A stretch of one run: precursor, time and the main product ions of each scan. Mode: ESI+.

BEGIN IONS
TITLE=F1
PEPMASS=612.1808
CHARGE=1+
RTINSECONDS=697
91.0569 51
114.0729 20
149.0444 9
167.0549 35
169.0513 7
221.0834 10
239.0943 59
240.0950 22
241.0913 30
268.9773 10
270.9744 8
285.0087 23
286.0092 10
287.0098 17
288.9860 8
299.0608 44
300.0616 18
301.0584 39
303.0193 17
304.0198 7
305.0182 12
346.9729 10
355.0690 57
356.0696 36
357.0670 100
373.0799 10
375.0773 18
420.9923 22
END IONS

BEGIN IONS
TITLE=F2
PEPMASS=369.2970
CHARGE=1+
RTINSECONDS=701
368.2447 1
368.3402 2
368.3674 1
368.3870 1
368.4243 65
369.2139 1
369.2385 2
369.2565 2
369.2965 100
369.3883 1
369.4273 18
END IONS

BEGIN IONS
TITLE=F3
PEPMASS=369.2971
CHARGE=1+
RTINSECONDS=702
368.2468 1
368.2941 1
368.3403 2
368.3669 1
368.3835 1
368.4241 72
369.1894 1
369.2141 1
369.2381 2
369.2540 2
369.2963 100
369.4269 19
END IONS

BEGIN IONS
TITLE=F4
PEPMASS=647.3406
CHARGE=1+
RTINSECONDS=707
71.9258 4
71.9297 1
71.9512 1
72.0372 1
527.3908 4
528.3929 1
567.3839 1
647.3397 100
END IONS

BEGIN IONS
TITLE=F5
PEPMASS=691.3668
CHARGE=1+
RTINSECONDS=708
76.9289 1
571.4152 3
572.4193 1
691.3650 100
END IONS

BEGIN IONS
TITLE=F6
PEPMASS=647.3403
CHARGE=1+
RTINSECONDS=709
71.9268 5
72.0382 2
527.3900 4
528.3933 1
647.3391 100
END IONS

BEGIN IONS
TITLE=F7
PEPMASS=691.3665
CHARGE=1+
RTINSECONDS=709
76.9291 2
571.4154 3
572.4189 1
691.3651 100
END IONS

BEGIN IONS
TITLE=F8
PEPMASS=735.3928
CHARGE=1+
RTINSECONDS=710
615.4447 2
616.4537 1
735.3918 100
END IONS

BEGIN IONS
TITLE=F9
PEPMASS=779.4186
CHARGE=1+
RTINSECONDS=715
51.0586 1
55.9901 1
66.9893 1
109.9010 1
118.0851 1
124.9844 1
131.1312 1
141.9197 1
149.1904 1
159.0489 1
164.8315 1
212.0036 1
218.2169 1
259.8640 1
367.1872 11
385.1750 2
474.4741 1
474.5302 1
486.6822 1
504.8488 2
621.5019 1
712.5790 1
779.4163 100
END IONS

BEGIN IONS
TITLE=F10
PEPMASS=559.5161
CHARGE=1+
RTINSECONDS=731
385.1783 2
559.5137 100
END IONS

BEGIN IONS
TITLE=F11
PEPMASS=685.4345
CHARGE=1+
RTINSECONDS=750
670.4064 1
685.4331 100
END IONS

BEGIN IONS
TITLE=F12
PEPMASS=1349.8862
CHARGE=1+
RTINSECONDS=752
57.9592 5
88.8817 5
96.0338 5
101.9931 5
115.0643 6
169.9520 5
172.9417 6
206.0088 5
222.7916 5
310.0608 5
340.0588 6
457.9314 6
519.8634 5
685.4330 47
686.4363 100
687.4400 45
735.8203 6
792.0090 6
1103.0906 6
END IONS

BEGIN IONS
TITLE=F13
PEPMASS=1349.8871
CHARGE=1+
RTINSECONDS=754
72.9711 6
78.8836 6
84.9909 6
107.1292 7
110.9712 7
148.9112 6
188.7923 7
194.9856 7
234.7560 6
277.9380 6
393.7731 8
395.1682 6
421.0211 6
468.2856 6
554.4326 7
607.3710 10
608.3566 6
685.4346 49
686.4360 100
687.4362 56
718.4376 8
860.3673 7
1046.8516 6
1050.4945 7
1144.9980 8
END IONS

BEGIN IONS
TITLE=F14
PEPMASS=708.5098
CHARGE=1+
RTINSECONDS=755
62.0707 4
87.9456 5
93.9530 5
96.0081 5
110.9543 6
127.1248 5
213.8437 6
218.9517 5
406.0235 5
439.2035 11
477.0392 5
495.2627 100
551.3267 81
607.3897 16
645.3303 5
END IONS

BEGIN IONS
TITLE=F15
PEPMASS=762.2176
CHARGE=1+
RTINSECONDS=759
91.0569 42
114.0729 9
149.0444 18
167.0549 69
168.0547 17
169.0512 21
225.0422 18
226.0426 12
227.0399 15
239.0942 36
240.0953 20
241.0911 26
299.0609 77
300.0613 58
301.0585 100
302.0588 31
303.0551 17
346.9724 17
356.0695 8
357.0671 21
358.0677 9
359.0278 30
360.0278 30
361.0253 72
362.0258 29
363.0233 22
417.0329 19
419.0311 10
END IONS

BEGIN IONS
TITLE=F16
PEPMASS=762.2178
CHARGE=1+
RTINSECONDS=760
91.0569 37
114.0728 10
149.0443 20
167.0549 65
168.0551 18
169.0513 26
225.0424 20
227.0398 14
239.0943 41
240.0949 18
241.0912 32
299.0609 74
300.0614 58
301.0584 100
302.0589 29
303.0557 18
346.9730 18
356.0693 10
357.0671 21
358.0672 10
359.0268 29
360.0279 32
361.0253 73
362.0252 28
363.0230 20
417.0337 20
418.0335 11
419.0330 10
END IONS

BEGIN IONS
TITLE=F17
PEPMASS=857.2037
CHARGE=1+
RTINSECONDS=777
61.9334 2
90.9116 2
91.0531 2
91.0583 2
101.0642 2
139.1554 2
195.9545 2
225.8454 2
232.0648 2
326.9180 2
358.1198 2
411.2031 2
418.4826 2
477.7807 2
483.3113 2
540.4874 2
806.0305 2
857.2020 100
END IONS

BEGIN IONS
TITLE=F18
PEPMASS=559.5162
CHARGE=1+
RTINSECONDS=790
528.4375 1
559.5157 100
END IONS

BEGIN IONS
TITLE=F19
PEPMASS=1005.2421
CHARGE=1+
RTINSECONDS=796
54.9796 3
80.9053 3
85.0823 2
97.9432 3
107.1150 3
122.9559 3
123.8397 3
134.8353 3
143.9789 3
212.8537 3
250.8925 3
620.1685 3
838.8768 3
1005.2400 100
END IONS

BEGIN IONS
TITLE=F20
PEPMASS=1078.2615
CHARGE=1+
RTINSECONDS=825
54.9117 59
63.0632 49
67.9107 49
71.1055 60
80.0513 55
105.1391 63
113.1494 56
116.9627 52
169.9824 56
184.0210 57
197.9641 52
212.8995 59
306.6785 56
360.7073 58
376.3114 61
437.8266 61
493.7277 100
649.4531 61
680.2784 60
689.8140 61
794.7947 58
896.0097 62
975.3478 62
END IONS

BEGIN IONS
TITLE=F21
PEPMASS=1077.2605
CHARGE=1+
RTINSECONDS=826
51.9125 5
60.0894 5
83.9557 5
88.9209 6
114.1083 6
144.1463 5
150.8899 5
232.0064 6
239.8775 5
247.7694 5
349.7813 6
531.7822 6
821.4934 5
914.2969 7
1077.2566 100
END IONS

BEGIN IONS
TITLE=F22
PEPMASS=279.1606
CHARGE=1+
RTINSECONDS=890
65.9306 11
107.1465 14
110.1135 21
118.0678 13
120.9301 13
149.0227 100
201.0910 17
204.0446 14
218.0487 12
236.0897 14
237.9073 14
248.1286 13
255.8805 14
261.1477 14
265.9812 12
268.7850 14
END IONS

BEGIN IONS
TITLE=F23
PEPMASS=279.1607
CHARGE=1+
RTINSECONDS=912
57.0267 20
57.0626 24
92.9732 25
98.9430 25
115.8555 25
149.0230 100
167.0330 51
178.9389 24
182.8710 28
188.0129 23
191.1059 24
191.9020 30
266.3051 26
279.1608 80
END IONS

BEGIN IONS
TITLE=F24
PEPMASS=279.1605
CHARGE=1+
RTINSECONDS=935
82.0815 19
149.0233 100
167.0337 49
186.0919 22
191.1075 24
204.0436 33
219.1010 42
256.0096 22
END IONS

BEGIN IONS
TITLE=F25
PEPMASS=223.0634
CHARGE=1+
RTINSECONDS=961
57.8975 6
68.9093 6
88.9222 11
111.0583 6
117.1586 6
153.1143 8
174.1314 6
177.1266 7
205.8665 7
207.0326 8
223.0625 100
END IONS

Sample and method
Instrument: Q Exactive
Run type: blank
Project: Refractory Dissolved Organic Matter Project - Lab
